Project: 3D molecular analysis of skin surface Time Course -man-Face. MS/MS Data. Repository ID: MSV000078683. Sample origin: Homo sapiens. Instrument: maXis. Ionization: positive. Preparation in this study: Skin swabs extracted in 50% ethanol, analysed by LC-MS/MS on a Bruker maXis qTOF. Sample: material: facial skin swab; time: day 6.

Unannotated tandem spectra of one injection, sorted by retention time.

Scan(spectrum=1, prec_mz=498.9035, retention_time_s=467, data=[(219.9353, 7), (226.9542, 23), (242.9182, 10), (257.2566, 10), (284.1763, 9), (297.2747, 13), (301.1823, 8), (362.9303, 7), (381.2729, 7), (382.2840, 10), (384.9660, 7), (395.2613, 9), (397.2978, 7), (410.3277, 12), (419.0863, 7), (419.2371, 12), (421.3221, 10), (424.2769, 8), (437.1682, 9), (437.5344, 10), (439.3222, 12), (441.3269, 9), (465.3353, 8), (495.3513, 9), (496.3308, 8), (496.9695, 11), (497.1914, 7), (497.3636, 100)])

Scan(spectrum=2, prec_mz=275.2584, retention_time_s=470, data=[(146.1795, 5), (156.1176, 8), (179.1813, 25), (189.1579, 12), (241.1657, 18), (256.0069, 11), (256.3000, 21), (256.9536, 9), (257.2464, 100), (257.7965, 4), (258.2524, 19), (259.2494, 12), (275.2567, 45)])

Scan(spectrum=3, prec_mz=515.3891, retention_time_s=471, data=[(163.1481, 3), (208.0374, 3), (221.2345, 3), (222.0064, 3), (239.2392, 10), (257.2467, 5), (258.2376, 3), (300.0712, 3), (311.2333, 3), (342.8438, 3), (347.2169, 3), (349.2191, 3), (354.2523, 3), (356.2577, 3), (361.2224, 5), (371.2513, 3), (383.8032, 3), (403.2708, 3), (420.1301, 3), (437.8842, 3), (450.1553, 3), (456.3049, 4), (468.4231, 3), (495.4134, 3), (507.4958, 3), (513.3528, 18), (513.4766, 3), (515.3907, 100)])

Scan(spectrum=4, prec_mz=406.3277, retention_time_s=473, data=[(195.1220, 13), (207.1653, 22), (232.0244, 3), (245.9861, 22), (250.1774, 10), (251.0438, 12), (265.0753, 17), (309.2942, 22), (339.2890, 15), (359.3179, 24), (360.3266, 50), (361.3350, 17), (362.9982, 14), (399.3708, 9), (402.8267, 11), (403.2743, 18), (404.3231, 15), (406.3298, 100)])

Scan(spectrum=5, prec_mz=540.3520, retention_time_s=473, data=[(113.1359, 25), (197.9205, 22), (210.1149, 29), (247.1299, 25), (265.2613, 31), (301.2165, 17), (336.9175, 21), (340.2318, 14), (342.8912, 19), (344.2488, 33), (352.8955, 16), (406.3041, 17), (406.9316, 11), (418.0760, 12), (418.2266, 21), (477.1382, 15), (507.4100, 11), (509.8294, 19), (514.9202, 25), (529.8495, 19), (537.3287, 20), (537.4495, 11), (537.4956, 15), (537.7610, 26), (537.8602, 31), (538.3680, 32), (538.6636, 33), (540.3551, 100)])

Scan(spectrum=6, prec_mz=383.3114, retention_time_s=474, data=[(113.0936, 7), (125.0924, 7), (144.9737, 7), (146.1143, 5), (189.9797, 6), (198.1418, 9), (219.1683, 7), (229.7351, 5), (279.8877, 4), (280.3407, 3), (283.8708, 4), (296.3383, 5), (303.3030, 7), (307.2779, 6), (311.2364, 7), (315.1920, 5), (317.0959, 8), (321.3096, 3), (322.3022, 7), (331.1882, 8), (338.3393, 28), (339.3519, 12), (364.6952, 4), (369.2131, 5), (377.2879, 7), (379.2194, 3), (381.2957, 13), (383.3111, 100)])

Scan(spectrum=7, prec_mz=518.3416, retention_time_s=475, data=[(123.0419, 16), (180.9840, 16), (193.0426, 18), (243.9397, 19), (248.8100, 15), (276.9389, 19), (309.2000, 25), (313.2519, 19), (328.2539, 19), (347.2022, 27), (371.2431, 23), (381.2961, 20), (406.2176, 21), (420.3584, 17), (433.3603, 17), (451.1860, 21), (457.3199, 16), (475.2406, 18), (480.3480, 19), (515.3569, 18), (515.4081, 15), (515.5259, 19), (516.2176, 6), (516.3486, 49), (516.7468, 18), (518.3409, 100)])

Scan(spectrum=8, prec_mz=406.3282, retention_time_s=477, data=[(109.1121, 20), (121.0302, 23), (133.0878, 29), (173.0903, 4), (192.1368, 22), (193.8677, 13), (195.1223, 20), (201.1709, 24), (250.1760, 21), (321.2137, 14), (339.2213, 38), (355.9348, 9), (360.3238, 32), (361.3196, 33), (363.3135, 15), (370.3465, 10), (385.2786, 10), (388.1161, 22), (389.2815, 21), (404.2746, 16), (404.3306, 16), (406.3266, 100)])

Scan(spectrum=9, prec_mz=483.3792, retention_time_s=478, data=[(98.0676, 5), (125.1304, 5), (159.1159, 4), (174.1076, 6), (195.1333, 4), (199.1967, 4), (237.2163, 5), (250.2216, 3), (257.2374, 5), (334.7986, 9), (340.2248, 4), (359.6881, 4), (364.8894, 7), (393.2852, 5), (403.3945, 4), (415.2893, 6), (453.9382, 6), (464.3825, 4), (474.3559, 4), (478.1825, 4), (480.2913, 4), (480.3452, 9), (480.5487, 4), (481.2658, 5), (481.2986, 17), (481.3629, 82), (481.4845, 3), (483.3792, 100)])

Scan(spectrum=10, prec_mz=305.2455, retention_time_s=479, data=[(265.2280, 7), (270.1254, 12), (296.8803, 4), (303.1129, 32), (305.2488, 100)])

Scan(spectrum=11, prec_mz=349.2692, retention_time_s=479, data=[(207.0969, 10), (208.8564, 3), (228.9729, 11), (248.1827, 8), (259.1692, 9), (282.7188, 7), (305.2546, 8), (307.2434, 8), (319.2158, 10), (347.1802, 2), (347.2532, 9), (347.2915, 7), (349.2692, 100)])

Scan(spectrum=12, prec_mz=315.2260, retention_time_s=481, data=[(100.0745, 7), (173.2135, 6), (196.7941, 6), (217.1902, 4), (250.1464, 6), (255.2560, 4), (259.2110, 5), (270.1942, 4), (271.0750, 4), (271.2580, 5), (272.2641, 5), (273.1664, 4), (273.2683, 7), (277.2057, 12), (287.8927, 1), (290.2827, 5), (299.2652, 5), (312.6888, 2), (315.2269, 100)])

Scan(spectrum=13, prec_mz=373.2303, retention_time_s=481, data=[(125.8976, 10), (168.9571, 14), (228.2086, 15), (239.1855, 16), (243.0797, 23), (262.1996, 21), (267.7038, 23), (269.8770, 19), (286.0720, 15), (295.2640, 17), (301.2221, 30), (315.2245, 14), (331.3156, 13), (334.8500, 7), (337.2946, 15), (371.1534, 16), (373.2356, 100)])

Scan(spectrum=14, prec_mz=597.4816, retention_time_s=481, data=[(159.8676, 9), (218.0828, 8), (221.1651, 9), (238.2323, 7), (249.0176, 10), (315.2326, 10), (325.9865, 8), (326.8531, 10), (327.1374, 15), (327.2268, 100), (328.2291, 25), (328.2976, 7), (329.1167, 8), (329.2328, 12), (351.2717, 8), (386.2326, 9), (433.3815, 8), (452.3203, 13), (463.1955, 10), (503.1697, 10), (530.3546, 10), (561.8813, 8), (562.4524, 8), (594.3621, 7), (594.4688, 8), (595.2455, 7), (595.4495, 8), (595.6923, 13)])

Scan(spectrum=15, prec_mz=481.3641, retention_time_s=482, data=[(123.1149, 14), (157.1240, 13), (215.8607, 7), (223.1201, 9), (228.1366, 10), (266.2470, 12), (373.4327, 10), (375.2657, 2), (385.2204, 7), (397.3181, 9), (400.1040, 7), (413.2402, 6), (413.3050, 10), (466.2508, 4), (467.3818, 9), (476.4222, 9), (479.2632, 4), (479.3486, 9), (481.3645, 100)])

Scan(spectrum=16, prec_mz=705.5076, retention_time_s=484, data=[(144.1843, 10), (158.9655, 9), (209.1615, 7), (316.2076, 6), (362.9158, 6), (381.3004, 10), (382.3077, 6), (430.9175, 14), (498.8989, 8), (499.2662, 6), (499.9160, 6), (519.1799, 7), (559.3414, 6), (568.2875, 7), (636.2513, 7), (647.0098, 7), (671.9407, 6), (678.4726, 8), (682.0700, 10), (683.4117, 8), (684.4111, 7), (685.4320, 9), (693.5692, 7), (701.4854, 6), (702.5665, 7), (703.4720, 7), (703.8859, 7), (705.5135, 100)])

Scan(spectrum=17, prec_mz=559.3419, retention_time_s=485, data=[(112.9985, 13), (226.9534, 17), (235.1640, 13), (259.7687, 18), (311.2895, 11), (353.2401, 7), (361.2829, 8), (393.2025, 16), (431.3286, 10), (471.7502, 9), (482.4312, 9), (483.4022, 12), (489.2169, 25), (490.1338, 10), (495.3470, 12), (507.4779, 6), (517.3218, 12), (524.8546, 14), (551.3582, 13), (557.2202, 8), (557.4034, 8), (557.4410, 10), (557.7465, 10), (559.3400, 100)])

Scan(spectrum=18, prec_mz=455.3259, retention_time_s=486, data=[(165.0553, 28), (173.1480, 14), (205.1881, 34), (214.1563, 37), (249.8568, 24), (297.2063, 27), (316.2394, 34), (318.9635, 29), (325.2394, 44), (325.3112, 24), (326.2452, 21), (339.2323, 32), (371.2243, 28), (375.3465, 17), (375.8480, 38), (436.3907, 24), (452.3203, 18), (452.3668, 13), (453.1927, 33), (453.2997, 100)])

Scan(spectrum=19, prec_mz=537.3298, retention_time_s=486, data=[(169.0994, 26), (200.8577, 11), (235.1305, 24), (248.2361, 20), (249.1463, 23), (311.2850, 25), (312.2842, 13), (336.9255, 19), (349.2082, 12), (381.2888, 12), (400.2354, 17), (401.9412, 13), (416.8568, 17), (459.2846, 32), (466.2420, 15), (466.8223, 25), (467.2482, 19), (493.3162, 16), (516.5257, 24), (528.7744, 12), (532.7314, 11), (534.4233, 19), (534.5292, 19), (535.2887, 14), (535.3750, 27), (535.4729, 13), (535.5189, 22), (537.3325, 100)])

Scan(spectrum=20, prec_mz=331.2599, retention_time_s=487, data=[(135.1161, 17), (265.1730, 14), (265.2443, 21), (311.2932, 11), (329.2070, 19), (329.2358, 15), (331.2609, 100)])

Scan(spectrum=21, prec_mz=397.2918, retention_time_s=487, data=[(105.0753, 24), (154.9807, 23), (172.1202, 19), (214.2582, 16), (247.2368, 20), (265.1406, 15), (293.2497, 26), (353.2477, 13), (357.7659, 18), (369.3783, 17), (382.4050, 6), (394.3046, 23), (395.2043, 17), (395.2414, 21), (395.3091, 19), (395.3526, 12), (397.2914, 100)])

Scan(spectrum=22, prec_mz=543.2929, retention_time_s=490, data=[(156.1674, 20), (225.1492, 32), (226.9506, 34), (266.9488, 22), (270.9701, 52), (344.9922, 31), (355.1244, 20), (362.9268, 47), (403.9988, 29), (405.9614, 19), (425.3356, 23), (439.3393, 26), (442.2058, 23), (469.3112, 16), (473.3297, 21), (478.2440, 22), (494.3379, 23), (510.8150, 42), (528.3992, 29), (531.8453, 26), (532.2768, 22), (539.8433, 29), (540.4400, 22), (541.3334, 26), (541.5004, 25), (543.2877, 100)])

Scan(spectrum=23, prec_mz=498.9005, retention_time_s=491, data=[(135.0535, 28), (158.9628, 26), (226.9481, 100), (227.9438, 22), (228.9486, 20), (251.1581, 20), (257.2437, 16), (261.1433, 16), (339.2489, 18), (345.2395, 20), (355.2627, 27), (362.9168, 21), (382.2839, 24), (399.3035, 18), (413.3245, 20), (419.3796, 20), (430.9151, 40), (439.3067, 21), (439.3471, 38), (450.8310, 19), (462.3902, 16), (471.3134, 18), (495.3246, 30), (495.8387, 44), (496.3383, 28), (496.8051, 23), (497.0314, 23), (497.3586, 72)])

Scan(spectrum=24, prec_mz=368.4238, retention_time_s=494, data=[(200.9422, 7), (271.1730, 11), (283.8878, 4), (306.1209, 8), (323.3252, 13), (326.0256, 7), (329.2246, 7), (329.8208, 5), (350.2984, 10), (368.4261, 100)])

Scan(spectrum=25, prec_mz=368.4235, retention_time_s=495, data=[(180.9895, 8), (204.2142, 8), (249.0928, 7), (252.8734, 3), (278.9765, 11), (286.7927, 12), (299.2008, 15), (299.8265, 6), (321.1639, 8), (344.8848, 1), (366.1948, 8), (368.4236, 100)])

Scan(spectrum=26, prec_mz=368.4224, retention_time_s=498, data=[(95.1044, 8), (125.0993, 3), (139.1481, 4), (173.9897, 9), (199.2054, 7), (202.7833, 9), (219.2159, 12), (234.8163, 2), (238.8163, 9), (251.2430, 14), (283.7674, 10), (289.6921, 8), (299.1998, 10), (318.3844, 10), (322.9857, 8), (329.2372, 13), (329.2648, 15), (349.3533, 9), (368.4261, 100)])

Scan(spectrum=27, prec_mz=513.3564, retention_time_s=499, data=[(118.0685, 30), (153.0491, 19), (195.0612, 26), (211.0915, 28), (234.8223, 24), (243.9431, 22), (263.1673, 20), (289.1773, 31), (297.2238, 19), (306.9087, 46), (311.2369, 49), (313.2204, 19), (313.2521, 27), (342.2066, 22), (374.2675, 19), (378.9023, 19), (379.2545, 40), (379.2937, 20), (415.2694, 18), (420.8200, 22), (441.3021, 19), (448.2446, 23), (472.3687, 18), (483.4199, 29), (510.1246, 26), (511.4088, 18), (511.8204, 23), (513.3528, 100)])

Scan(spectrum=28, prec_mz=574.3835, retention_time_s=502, data=[(140.1289, 15), (158.9580, 30), (162.9398, 26), (203.1888, 36), (207.9428, 25), (219.0598, 24), (254.1094, 24), (320.2302, 26), (329.2359, 31), (371.2435, 21), (388.2771, 34), (435.9044, 24), (437.1644, 17), (437.2018, 32), (437.2726, 29), (444.6828, 24), (515.1832, 25), (544.8213, 24), (551.3331, 40), (551.8868, 24), (556.6240, 18), (557.5118, 16), (566.7702, 23), (571.3779, 32), (571.4166, 60), (571.5136, 38), (572.4037, 18), (574.3873, 100)])

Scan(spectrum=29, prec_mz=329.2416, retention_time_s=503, data=[(153.1650, 9), (191.8804, 9), (241.0607, 11), (243.1697, 9), (263.1384, 7), (267.2741, 7), (268.2707, 7), (281.1416, 7), (282.0233, 10), (285.2833, 6), (286.2774, 22), (287.2874, 9), (289.1436, 6), (290.8925, 5), (303.2829, 2), (327.2310, 8), (327.2625, 8), (329.2404, 100)])

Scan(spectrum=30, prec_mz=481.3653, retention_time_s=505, data=[(106.9607, 16), (209.1846, 16), (219.2160, 16), (238.2262, 12), (244.9171, 10), (339.1541, 8), (367.3195, 11), (368.3311, 10), (385.2789, 5), (403.7309, 15), (411.2964, 15), (413.3251, 13), (415.2777, 8), (432.9177, 9), (440.5292, 11), (441.3400, 9), (443.2822, 14), (461.5097, 10), (478.3399, 7), (479.3556, 19), (479.4898, 9), (481.3672, 100)])

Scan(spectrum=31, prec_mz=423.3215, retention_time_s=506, data=[(111.1172, 5), (216.9235, 7), (267.2742, 7), (311.1318, 10), (312.2492, 8), (341.1878, 9), (354.0264, 4), (377.2114, 6), (382.2144, 8), (420.2407, 6), (421.2191, 8), (421.3119, 10), (421.3553, 8), (423.3217, 100)])

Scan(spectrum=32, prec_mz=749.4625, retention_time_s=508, data=[(219.1688, 26), (226.9476, 26), (227.2086, 19), (239.1271, 24), (243.9432, 20), (252.8672, 19), (307.1913, 23), (335.1816, 22), (338.9525, 21), (387.3052, 23), (423.2612, 24), (476.1659, 23), (488.3645, 22), (491.4747, 26), (498.9020, 20), (627.1971, 20), (635.5037, 22), (644.4255, 31), (703.4796, 22), (709.3566, 44), (727.4673, 23), (736.3409, 24), (738.4433, 31), (745.8008, 30), (746.4556, 37), (746.8013, 34), (747.4052, 24), (749.4648, 100)])

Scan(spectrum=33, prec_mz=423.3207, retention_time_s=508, data=[(135.1161, 26), (147.1147, 22), (192.1756, 21), (204.9488, 19), (229.2743, 28), (272.8705, 19), (341.2135, 31), (354.3635, 13), (355.2574, 64), (356.2559, 22), (356.3106, 18), (411.9424, 8), (416.8001, 11), (417.1903, 9), (421.1551, 19), (421.2327, 10), (421.2962, 21), (421.3251, 27), (423.3235, 100)])

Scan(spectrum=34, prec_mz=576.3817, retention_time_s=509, data=[(128.9644, 19), (166.1260, 15), (226.9627, 17), (236.1419, 14), (306.9124, 12), (358.2769, 21), (383.2307, 10), (433.3445, 14), (437.2228, 16), (442.8717, 14), (501.2298, 7), (503.7863, 10), (509.2735, 10), (510.3700, 12), (510.4015, 19), (531.8501, 15), (563.3404, 12), (566.4199, 18), (567.4008, 14), (569.3130, 12), (573.3567, 13), (573.4082, 16), (573.5140, 10), (573.9097, 18), (574.3961, 18), (574.5106, 11), (574.6824, 15), (576.3837, 100)])

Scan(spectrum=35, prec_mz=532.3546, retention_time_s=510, data=[(246.2801, 7), (263.1253, 7), (309.1023, 7), (315.1891, 7), (359.2657, 10), (362.2256, 7), (397.1473, 7), (431.3495, 6), (458.3978, 7), (464.2671, 7), (465.1939, 6), (465.2239, 8), (465.3141, 4), (465.3699, 4), (466.7449, 5), (498.8839, 6), (500.0538, 6), (506.5684, 7), (517.8564, 11), (526.8036, 7), (529.3237, 7), (529.3832, 10), (530.2994, 6), (530.3499, 8), (530.3900, 5), (530.4507, 7), (532.3561, 100)])

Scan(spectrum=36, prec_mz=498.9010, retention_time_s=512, data=[(145.8475, 13), (158.9603, 17), (162.9372, 18), (226.9546, 100), (256.2106, 18), (257.2407, 15), (278.1393, 18), (294.9458, 15), (313.2097, 12), (332.2398, 17), (339.2747, 16), (362.9065, 32), (362.9277, 14), (374.2673, 16), (400.2896, 17), (437.1890, 13), (439.2889, 17), (458.0652, 18), (469.3755, 17), (477.9825, 20), (483.3671, 13), (495.8476, 15), (496.3518, 14), (496.8009, 17), (496.8320, 18), (497.3510, 32), (497.3830, 16), (498.8970, 12)])

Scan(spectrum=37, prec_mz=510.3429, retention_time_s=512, data=[(117.0907, 10), (153.0589, 12), (173.1569, 11), (181.1929, 11), (201.0523, 10), (211.0856, 10), (214.1551, 9), (215.1621, 11), (234.1730, 12), (235.1303, 11), (239.0192, 9), (241.2150, 11), (297.2335, 8), (308.8922, 11), (311.2332, 10), (328.2036, 9), (330.7324, 13), (347.2826, 11), (369.2594, 10), (387.2421, 9), (399.2401, 8), (421.2363, 12), (429.2849, 14), (447.2883, 9), (451.3553, 10), (499.3372, 11), (507.8590, 9), (510.3409, 100)])

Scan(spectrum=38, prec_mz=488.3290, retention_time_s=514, data=[(133.0880, 9), (216.9178, 3), (218.9156, 6), (226.9478, 5), (235.1277, 6), (292.7288, 6), (338.6671, 3), (351.1937, 7), (354.2439, 6), (354.8997, 6), (437.1731, 5), (451.3266, 5), (476.7180, 3), (478.3490, 6), (479.2548, 5), (481.1084, 3), (485.3438, 6), (485.3753, 4), (486.3485, 13), (488.3358, 100)])

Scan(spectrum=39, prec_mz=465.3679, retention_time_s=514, data=[(107.9614, 9), (133.0811, 7), (152.1642, 8), (158.9681, 17), (179.1469, 6), (226.9486, 10), (235.0361, 6), (269.2433, 8), (272.1478, 4), (329.2361, 10), (352.9003, 6), (362.9277, 8), (384.3109, 7), (385.1776, 6), (393.0215, 5), (401.2755, 6), (401.9894, 6), (422.4266, 7), (430.9160, 8), (431.9247, 6), (449.8394, 7), (462.2115, 6), (462.3430, 7), (463.2637, 13), (463.3149, 18), (463.3598, 13), (463.5003, 5), (465.3709, 100)])

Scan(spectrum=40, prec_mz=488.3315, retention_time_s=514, data=[(127.1491, 9), (158.9606, 5), (172.1178, 8), (185.1367, 7), (223.1975, 6), (243.1513, 9), (330.2083, 8), (352.9057, 8), (353.2668, 5), (405.2242, 8), (421.0042, 5), (423.0977, 8), (449.1094, 6), (453.2990, 6), (467.3992, 4), (478.3402, 7), (485.3391, 8), (486.3626, 10), (488.3315, 100)])

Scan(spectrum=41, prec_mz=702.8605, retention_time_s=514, data=[(126.8531, 19), (158.9662, 43), (226.9536, 26), (263.1353, 22), (294.9420, 19), (295.1719, 14), (362.9263, 50), (364.2934, 27), (408.0939, 29), (430.9135, 100), (431.8979, 19), (431.9303, 16), (432.9153, 21), (483.2542, 17), (498.9061, 33), (566.8987, 18), (614.3838, 15), (634.8570, 21), (637.5067, 20), (638.5784, 18), (671.9516, 23), (679.7542, 28), (688.9177, 16), (700.0897, 19), (700.4479, 27), (700.5322, 17), (701.2014, 20), (702.8649, 27)])

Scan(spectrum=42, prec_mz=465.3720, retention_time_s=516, data=[(193.1564, 18), (226.9515, 17), (229.2111, 21), (325.0064, 3), (325.6561, 3), (329.2541, 14), (348.9964, 10), (383.0632, 3), (434.4182, 19), (463.3518, 46), (465.3676, 100)])

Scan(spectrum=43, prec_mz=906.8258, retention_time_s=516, data=[(95.0191, 32), (158.9684, 40), (226.9512, 96), (236.1756, 25), (279.1895, 37), (352.9039, 25), (360.3209, 33), (362.9536, 32), (380.2093, 37), (430.9090, 28), (431.8956, 29), (522.3731, 28), (565.4919, 29), (567.4056, 28), (571.8994, 26), (573.1661, 25), (622.2823, 25), (634.8874, 96), (635.8903, 34), (674.9109, 29), (702.8557, 100), (770.8309, 44), (770.8891, 35), (770.9359, 27), (771.9641, 31), (838.8320, 26), (903.0500, 58), (904.5578, 30)])

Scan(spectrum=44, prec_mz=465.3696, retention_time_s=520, data=[(134.9727, 5), (158.9656, 9), (219.2396, 9), (354.2437, 4), (360.8673, 6), (368.3426, 11), (369.2905, 7), (398.2272, 15), (411.4055, 7), (425.9764, 6), (428.8237, 8), (430.2757, 6), (439.3187, 13), (444.1375, 8), (444.3767, 8), (463.2435, 8), (463.3468, 9), (465.3676, 100)])

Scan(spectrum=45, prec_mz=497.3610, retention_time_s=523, data=[(122.0285, 14), (125.0904, 11), (163.0694, 12), (195.0958, 12), (201.1201, 16), (223.1254, 14), (226.9494, 100), (228.9669, 13), (238.2230, 11), (245.0759, 11), (249.1463, 12), (331.2314, 13), (339.8323, 14), (345.2398, 13), (355.2604, 12), (356.2391, 13), (362.9219, 37), (363.9208, 18), (380.0732, 13), (413.3155, 11), (429.3057, 10), (430.9229, 13), (432.9216, 11), (455.1182, 15), (482.4489, 11), (494.3377, 16), (494.3908, 12), (497.3618, 88)])

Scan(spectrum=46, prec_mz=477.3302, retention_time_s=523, data=[(139.1035, 10), (153.0565, 18), (226.9535, 14), (255.1351, 18), (255.2337, 17), (271.9735, 13), (282.9431, 12), (333.3256, 12), (343.7548, 18), (360.3001, 11), (362.9208, 10), (386.8664, 11), (394.6642, 12), (398.3142, 12), (409.1516, 10), (411.1266, 19), (455.4282, 12), (457.3671, 11), (471.0374, 10), (472.7278, 10), (473.2039, 10), (473.2862, 15), (473.4118, 14), (474.3216, 14), (474.8159, 16), (475.3268, 16), (475.3625, 17), (477.3332, 100)])

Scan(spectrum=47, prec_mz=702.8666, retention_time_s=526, data=[(91.9860, 14), (158.9641, 12), (164.1539, 14), (221.1266, 12), (226.9497, 44), (255.0748, 12), (263.1221, 14), (281.2784, 13), (360.8558, 12), (362.9258, 40), (370.8295, 10), (373.2057, 10), (430.9124, 100), (430.9859, 14), (431.9308, 13), (498.8934, 22), (499.8715, 14), (566.8318, 12), (566.8788, 17), (619.4553, 10), (634.8665, 22), (649.4167, 19), (672.4103, 10), (678.1097, 14), (688.6873, 10), (699.4861, 11), (700.4210, 24), (701.1006, 12)])

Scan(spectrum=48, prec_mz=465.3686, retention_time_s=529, data=[(173.1533, 10), (226.9597, 11), (230.2790, 8), (267.9026, 3), (281.2886, 11), (291.2390, 13), (317.1747, 8), (354.0976, 9), (371.1785, 13), (381.3123, 8), (382.3235, 12), (399.1730, 10), (405.9496, 7), (425.3153, 4), (430.9187, 20), (431.2754, 12), (432.4004, 13), (447.4026, 10), (463.2089, 10), (463.3163, 7), (463.3737, 10), (465.3703, 100)])

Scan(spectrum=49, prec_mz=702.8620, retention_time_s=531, data=[(158.9624, 32), (196.7663, 21), (226.9510, 31), (262.2450, 18), (267.7040, 14), (283.2683, 15), (292.9024, 25), (294.9367, 32), (298.9143, 23), (314.1937, 14), (362.9269, 57), (375.2158, 16), (405.1240, 15), (417.9755, 18), (429.4052, 20), (430.9165, 100), (431.9268, 24), (432.9097, 14), (498.9048, 33), (499.9164, 21), (566.8792, 27), (582.5292, 20), (656.5885, 15), (681.0989, 16), (694.9856, 17), (698.9579, 17), (699.6264, 15), (699.9633, 16)])

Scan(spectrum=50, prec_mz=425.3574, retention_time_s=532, data=[(137.1595, 3), (170.1673, 12), (171.1189, 10), (181.1607, 9), (218.9270, 8), (255.0014, 11), (287.1986, 16), (288.9165, 4), (316.8517, 10), (319.1480, 10), (360.3112, 12), (376.4305, 7), (420.6646, 6), (422.3276, 8), (422.3562, 15), (422.5035, 7), (422.9045, 10), (423.2361, 20), (423.3794, 9), (425.3589, 100)])

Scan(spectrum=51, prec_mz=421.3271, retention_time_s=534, data=[(216.9235, 8), (218.1006, 9), (226.9477, 9), (286.0082, 4), (352.9001, 5), (377.6754, 12), (379.3017, 8), (415.7160, 8), (417.0846, 4), (418.8221, 5), (419.3290, 11), (421.3298, 100)])
